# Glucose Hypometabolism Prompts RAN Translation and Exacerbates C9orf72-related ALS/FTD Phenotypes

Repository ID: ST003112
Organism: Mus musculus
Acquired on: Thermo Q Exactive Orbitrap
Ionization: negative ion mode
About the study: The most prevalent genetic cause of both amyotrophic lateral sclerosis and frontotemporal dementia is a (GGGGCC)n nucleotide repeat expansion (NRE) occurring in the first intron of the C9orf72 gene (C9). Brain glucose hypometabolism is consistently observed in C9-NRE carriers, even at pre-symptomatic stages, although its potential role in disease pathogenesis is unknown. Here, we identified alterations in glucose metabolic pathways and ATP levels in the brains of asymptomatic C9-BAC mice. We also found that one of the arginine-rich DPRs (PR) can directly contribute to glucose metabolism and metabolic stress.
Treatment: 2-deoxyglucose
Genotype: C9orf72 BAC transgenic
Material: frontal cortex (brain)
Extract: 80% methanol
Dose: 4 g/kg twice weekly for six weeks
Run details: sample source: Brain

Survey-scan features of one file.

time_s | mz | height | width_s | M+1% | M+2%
635 | 254.015 | 1.7e6 | 16 | 8 | 2
635 | 350.114 | 6.7e5 | 10 | 10 | 4
635 | 236.005 | 4.0e5 | 16 | 8 | -
636 | 74.025 | 1.5e6 | 12 | 3 | -
636 | 110.976 | 4.8e5 | 9 | - | -
637 | 225.099 | 2.6e6 | 15 | 10 | -
637 | 662.102 | 2.6e6 | 12 | 23 | 5
637 | 540.054 | 5.0e5 | 12 | 15 | -
638 | 371.083 | 7.3e5 | 7 | 14 | 3
638 | 361.007 | 4.9e5 | 11 | 15 | 6
640 | 89.024 | 8.1e6 | 12 | - | -
640 | 101.024 | 6.7e5 | 23 | - | -
641 | 179.056 | 5.4e6 | 15 | 7 | 1
641 | 104.035 | 2.8e6 | 5 | - | -
642 | 214.049 | 1.2e7 | 12 | 6 | 1
642 | 195.051 | 1.5e6 | 13 | 6 | -
643 | 96.970 | 2.0e6 | 4 | - | -
646 | 185.012 | 1.1e6 | 15 | 5 | 5
646 | 215.033 | 3.8e5 | 11 | - | -
647 | 208.935 | 5.0e6 | 10 | - | -
647 | 210.932 | 2.2e6 | 10 | - | -
647 | 278.000 | 5.5e5 | 8 | - | -
647 | 209.934 | 4.5e5 | 10 | 13 | 42
648 | 104.035 | 1.6e7 | 7 | 4 | 1
648 | 96.970 | 8.2e6 | 5 | 1 | 46
648 | 208.986 | 5.5e6 | 14 | 7 | 34
648 | 165.040 | 2.1e6 | 10 | 6 | -
648 | 142.999 | 1.8e6 | 14 | - | -
648 | 145.014 | 9.1e5 | 17 | - | -
648 | 154.062 | 7.1e5 | 10 | - | -
649 | 239.115 | 6.0e6 | 8 | 12 | -
649 | 173.009 | 3.5e6 | 13 | 7 | -
649 | 129.019 | 3.3e6 | 34 | 6 | -
649 | 99.009 | 1.4e6 | 13 | 4 | -
649 | 174.088 | 1.2e6 | 8 | 5 | -
649 | 377.086 | 9.5e5 | 10 | 14 | 31
649 | 130.957 | 8.9e5 | 8 | - | -
649 | 348.087 | 8.1e5 | 11 | 14 | 5
649 | 132.954 | 4.0e5 | 8 | - | -
649 | 85.029 | 3.9e5 | 17 | - | -
650 | 226.996 | 4.7e7 | 13 | 7 | 35
650 | 226.013 | 3.2e6 | 13 | 8 | 32
650 | 111.009 | 1.1e6 | 16 | 7 | -
650 | 161.009 | 4.2e5 | 17 | - | -
652 | 89.024 | 8.1e6 | 10 | - | -
652 | 191.020 | 5.1e6 | 37 | 7 | 1
652 | 318.076 | 2.1e6 | 8 | 14 | 5
652 | 117.019 | 1.4e6 | 45 | 5 | -
653 | 89.024 | 7.8e6 | 4 | - | -
653 | 88.004 | 6.8e5 | 30 | - | -
653 | 87.009 | 5.8e5 | 50 | - | -
653 | 132.868 | 5.7e5 | 16 | - | -
654 | 189.004 | 1.1e6 | 20 | 7 | 3
655 | 424.033 | 9.1e5 | 10 | 15 | -
656 | 218.035 | 1.5e6 | 10 | 7 | 31
656 | 112.986 | 6.6e5 | 35 | - | -
658 | 538.083 | 8.5e5 | 11 | 21 | 5
658 | 88.004 | 6.7e5 | 73 | - | -
658 | 536.067 | 5.0e5 | 10 | 19 | -
659 | 346.056 | 4.0e7 | 12 | 11 | 2
659 | 89.024 | 8.0e6 | 5 | - | -
659 | 693.119 | 2.6e6 | 8 | 27 | 6
659 | 168.043 | 2.2e6 | 13 | 5 | -
660 | 529.122 | 5.1e5 | 10 | 18 | 3
661 | 242.080 | 4.2e6 | 14 | 7 | 1
662 | 270.946 | 3.4e6 | 12 | 6 | 95
662 | 112.986 | 5.6e5 | 59 | - | -
662 | 286.060 | 5.0e5 | 22 | - | -
665 | 653.140 | 1.5e6 | 10 | 26 | 7
666 | 141.017 | 1.7e6 | 34 | - | -
668 | 328.058 | 7.0e5 | 12 | 10 | 5
670 | 306.076 | 6.6e7 | 11 | 11 | 4
670 | 613.160 | 1.8e6 | 8 | 24 | 10
672 | 89.024 | 6.5e6 | 6 | - | -
672 | 306.062 | 4.4e5 | 11 | - | -
673 | 115.004 | 9.6e5 | 5 | - | -
673 | 254.951 | 4.8e5 | 8 | - | -
673 | 256.949 | 4.7e5 | 8 | 6 | -
674 | 365.036 | 8.8e5 | 24 | - | -
674 | 482.109 | 5.3e5 | 13 | 20 | -
677 | 375.037 | 8.1e5 | 19 | 15 | -
679 | 174.017 | 5.2e6 | 25 | - | -
679 | 190.035 | 6.3e5 | 18 | - | -
680 | 175.025 | 2.9e8 | 11 | 7 | 1
680 | 146.046 | 2.7e8 | 11 | 0 | 1
680 | 147.049 | 1.5e7 | 11 | 1 | 1
680 | 358.046 | 5.1e6 | 12 | - | -
680 | 102.056 | 4.8e6 | 12 | 5 | -
680 | 115.004 | 3.2e6 | 9 | 4 | -
680 | 322.078 | 1.9e6 | 12 | 12 | -
680 | 129.019 | 1.8e6 | 12 | - | -
680 | 253.002 | 1.2e6 | 16 | 3 | 3
680 | 315.081 | 9.5e5 | 12 | 13 | -
680 | 350.049 | 6.9e5 | 18 | - | -
680 | 338.073 | 6.1e5 | 14 | 24 | -
680 | 228.049 | 5.4e5 | 14 | - | -
680 | 393.013 | 4.5e5 | 9 | - | -
681 | 128.035 | 1.7e7 | 18 | 5 | 1
681 | 173.009 | 1.0e6 | 38 | - | -
681 | 375.002 | 4.5e5 | 7 | - | -
683 | 351.057 | 2.1e7 | 13 | 13 | 3
683 | 359.043 | 1.8e7 | 14 | 13 | 3
683 | 174.965 | 8.8e5 | 6 | - | -
683 | 146.000 | 8.4e5 | 11 | - | -
683 | 344.060 | 6.1e5 | 11 | 13 | -
683 | 168.028 | 4.8e5 | 15 | - | -
683 | 373.039 | 4.5e5 | 11 | - | -
684 | 175.031 | 1.3e6 | 12 | - | -
684 | 175.084 | 9.1e5 | 9 | - | -
684 | 146.091 | 7.8e5 | 12 | - | -
684 | 87.009 | 7.3e5 | 13 | - | -
684 | 437.020 | 6.5e5 | 14 | - | -
685 | 111.009 | 4.7e5 | 43 | - | -
686 | 89.024 | 6.2e6 | 4 | - | -
687 | 160.061 | 1.6e6 | 9 | - | -
687 | 202.072 | 4.8e5 | 11 | - | -
688 | 367.052 | 2.2e6 | 24 | 15 | -
688 | 385.062 | 1.2e6 | 25 | 14 | -
688 | 101.024 | 1.1e6 | 14 | 7 | -
690 | 180.059 | 7.8e5 | 5 | - | -
692 | 89.024 | 6.8e6 | 12 | - | -
692 | 308.062 | 3.0e6 | 9 | 13 | 3
692 | 101.024 | 1.2e6 | 6 | 7 | -
692 | 87.009 | 6.7e5 | 33 | - | -
692 | 114.020 | 6.6e5 | 6 | 4 | -
692 | 116.072 | 6.0e5 | 49 | - | -
693 | 363.074 | 1.1e6 | 9 | 14 | -
693 | 287.050 | 7.4e5 | 9 | 10 | -
693 | 138.982 | 6.8e5 | 13 | - | -
693 | 175.019 | 4.7e5 | 7 | - | -
693 | 324.057 | 4.0e5 | 12 | - | -
694 | 257.078 | 5.2e6 | 11 | 11 | 1
694 | 115.004 | 2.4e6 | 18 | - | -
694 | 88.040 | 1.4e6 | 12 | 2 | -
694 | 112.052 | 9.9e5 | 45 | - | -
696 | 132.030 | 1.4e8 | 11 | 0 | 1
696 | 179.056 | 2.8e7 | 12 | 6 | 1
696 | 133.033 | 6.7e6 | 11 | 2 | -
696 | 287.017 | 1.9e6 | 11 | 9 | -
696 | 364.994 | 6.2e5 | 12 | - | -
696 | 251.052 | 5.7e5 | 25 | 10 | -
696 | 382.550 | 5.2e5 | 17 | 33 | -
696 | 328.973 | 5.0e5 | 11 | 13 | -
696 | 225.062 | 5.0e5 | 12 | - | -
697 | 239.077 | 5.3e7 | 13 | 9 | 2
697 | 285.002 | 1.1e6 | 11 | 9 | -
697 | 215.033 | 9.2e5 | 14 | 6 | 33
697 | 274.104 | 8.7e5 | 9 | 10 | -
698 | 110.985 | 1.3e7 | 11 | 1 | 1
698 | 218.067 | 3.4e6 | 11 | 10 | 2
698 | 222.978 | 2.6e6 | 8 | 3 | -
698 | 291.049 | 2.6e6 | 10 | 7 | 3
698 | 188.963 | 2.5e6 | 10 | - | -
698 | 244.023 | 1.4e6 | 8 | 6 | -
698 | 117.019 | 9.9e5 | 33 | - | -
698 | 367.105 | 5.5e5 | 12 | 14 | -
698 | 131.991 | 4.9e5 | 12 | - | -
699 | 135.030 | 1.8e6 | 27 | 5 | -
699 | 78.959 | 1.7e6 | 19 | - | -
699 | 282.944 | 1.7e6 | 8 | - | -
699 | 266.940 | 9.1e5 | 11 | - | -
699 | 303.012 | 6.1e5 | 11 | - | -
699 | 207.015 | 5.8e5 | 28 | - | -
699 | 190.952 | 4.2e5 | 8 | - | -
700 | 129.019 | 2.3e6 | 20 | - | -
700 | 141.017 | 1.8e6 | 24 | - | -
700 | 165.019 | 1.3e6 | 14 | 8 | -
700 | 101.024 | 1.2e6 | 37 | - | -
700 | 209.030 | 1.2e6 | 31 | - | -
701 | 273.038 | 2.9e7 | 10 | 8 | 2
701 | 147.030 | 3.1e6 | 28 | 6 | 1
701 | 449.070 | 1.8e6 | 8 | 17 | 3
701 | 547.083 | 4.6e5 | 7 | - | -
703 | 231.062 | 2.5e6 | 10 | 10 | -
703 | 300.049 | 5.2e5 | 19 | - | -
704 | 89.024 | 5.7e6 | 6 | - | -
704 | 364.089 | 5.5e5 | 10 | 16 | -
705 | 188.056 | 2.0e7 | 11 | 8 | 1
705 | 155.002 | 2.1e6 | 203 | - | -
705 | 261.073 | 1.4e6 | 12 | 9 | -
705 | 243.062 | 4.2e5 | 13 | 11 | -
706 | 89.024 | 6.2e6 | 10 | - | -
708 | 140.012 | 2.1e7 | 12 | - | -
708 | 281.031 | 1.3e6 | 9 | 6 | -
708 | 145.051 | 5.5e5 | 13 | 9 | -
709 | 378.109 | 5.3e5 | 11 | 14 | -
710 | 161.045 | 5.2e6 | 10 | 7 | 1
711 | 382.100 | 5.4e5 | 9 | 16 | -
712 | 204.051 | 7.0e5 | 7 | 8 | -
714 | 363.033 | 4.0e5 | 6 | 12 | -
715 | 229.012 | 7.8e6 | 11 | 6 | 2
715 | 171.006 | 5.9e6 | 10 | 4 | -
715 | 401.025 | 5.1e5 | 7 | 12 | -
715 | 343.020 | 4.9e5 | 7 | - | -
716 | 89.024 | 5.7e6 | 6 | - | -
716 | 346.054 | 2.0e6 | 10 | 11 | -
719 | 174.041 | 3.0e8 | 5 | - | -
719 | 243.027 | 2.5e6 | 13 | 7 | -
720 | 89.024 | 6.0e6 | 5 | - | -
720 | 116.072 | 4.7e5 | 7 | - | -
